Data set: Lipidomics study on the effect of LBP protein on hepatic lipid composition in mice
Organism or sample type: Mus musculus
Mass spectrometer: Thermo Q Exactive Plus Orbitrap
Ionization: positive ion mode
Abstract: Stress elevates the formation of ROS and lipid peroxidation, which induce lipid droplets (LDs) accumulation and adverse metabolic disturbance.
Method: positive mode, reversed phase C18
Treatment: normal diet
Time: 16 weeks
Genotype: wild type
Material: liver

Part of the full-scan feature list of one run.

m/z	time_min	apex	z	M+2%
524.2770	1.73	1.4e6	1	-
291.0711	1.73	5.0e5	-	-
442.3546	1.73	2.2e5	-	-
595.2881	1.73	1.7e5	-	-
516.4284	1.73	1.5e5	-	-
579.3907	1.73	1.4e5	-	-
341.2701	1.73	1.3e5	-	-
272.1505	1.73	1.2e5	-	-
609.3176	1.73	8.2e4	-	-
570.3585	1.75	9.8e5	1	7
424.3438	1.75	6.2e5	1	-
573.3056	1.75	5.8e5	1	-
339.2908	1.75	5.2e5	1	-
500.2770	1.75	4.0e5	1	-
520.2827	1.75	3.6e5	-	-
599.3220	1.75	3.3e5	1	-
581.3111	1.75	2.9e5	-	-
485.2895	1.75	2.5e5	-	-
511.3055	1.75	1.7e5	-	-
348.2888	1.75	1.5e5	-	-
530.2905	1.75	1.4e5	-	-
342.3114	1.75	1.3e5	-	-
372.3487	1.75	1.2e5	-	-
223.1339	1.75	1.2e5	-	-
364.2626	1.75	1.1e5	-	-
229.1082	1.75	8.7e4	-	-
687.2059	1.75	8.4e4	-	-
608.2312	1.75	8.1e4	-	-
482.3263	1.77	1.2e6	1	-
298.2752	1.77	6.9e5	1	-
280.2646	1.77	6.6e5	1	-
320.2572	1.77	6.6e5	1	-
343.3331	1.77	3.5e5	1	-
272.2958	1.77	1.9e5	-	-
324.2909	1.77	1.3e5	-	-
758.5728	1.80	7.6e5	-	-
760.5880	1.80	5.5e5	-	-
782.5727	1.80	4.6e5	1	-
467.2790	1.80	1.4e5	-	-
483.3704	1.80	9.9e4	-	-
524.2997	1.82	1.0e5	-	-
332.3172	1.82	1.0e5	-	-
522.2591	1.82	1.0e5	-	-
527.3826	1.82	9.7e4	-	-
346.2728	1.82	9.2e4	-	-
507.2717	1.82	8.5e4	-	-
776.5767	1.82	7.7e4	-	-
460.3653	1.82	7.5e4	-	-
285.1707	1.82	7.4e4	-	-
584.3151	1.84	1.2e6	1	-
214.1811	1.84	1.2e5	-	-
508.3424	1.86	7.4e5	1	-
504.3106	1.86	5.2e5	1	-
318.3168	1.86	1.9e5	-	-
530.3254	1.86	1.6e5	-	-
546.2994	1.86	1.2e5	-	-
282.2803	1.89	5.6e5	1	-
732.5515	1.89	9.7e4	-	-
982.2822	1.89	7.7e4	-	-
300.2909	1.91	4.2e5	1	-
688.5248	1.91	1.1e5	-	-
922.7378	1.91	7.6e4	-	-
882.7643	1.93	1.1e5	-	-
427.0779	1.93	8.5e4	-	-
260.2383	1.95	2.7e5	-	-
374.3644	1.95	1.8e5	-	-
332.9494	1.95	1.0e5	-	-
260.1505	1.95	7.3e4	-	-
368.2212	1.98	2.4e5	1	-
375.3231	1.98	2.0e5	-	-
304.8970	1.98	1.1e5	-	-
851.7925	1.98	8.9e4	-	-
466.2949	1.98	8.4e4	-	-
330.3379	2.00	5.6e5	1	-
400.3435	2.00	5.3e5	1	-
610.3750	2.00	2.7e5	-	-
570.4600	2.00	2.3e5	-	-
614.4862	2.00	1.6e5	-	-
644.4975	2.00	1.5e5	-	-
352.2473	2.00	1.3e5	-	-
572.3734	2.02	4.3e5	-	-
760.5859	2.02	2.4e5	-	-
596.3590	2.02	1.2e5	-	-
496.2863	2.05	6.9e5	-	-
602.2841	2.05	4.3e5	-	-
496.5498	2.05	3.5e5	-	-
654.2997	2.05	2.4e5	-	-
1037.6583	2.05	2.2e5	-	-
853.8088	2.05	1.5e5	-	-
540.4488	2.05	1.2e5	-	-
280.1633	2.05	1.1e5	-	-
515.3155	2.07	9.2e5	2	-
478.3299	2.07	7.3e5	1	-
765.9911	2.07	4.4e5	2	-
576.2824	2.07	3.9e5	-	-
301.5434	2.07	3.3e5	-	-
1081.6477	2.07	3.2e5	1	-
762.9818	2.07	3.0e5	2	-
618.2511	2.07	2.6e5	-	-
716.2696	2.07	2.6e5	-	-
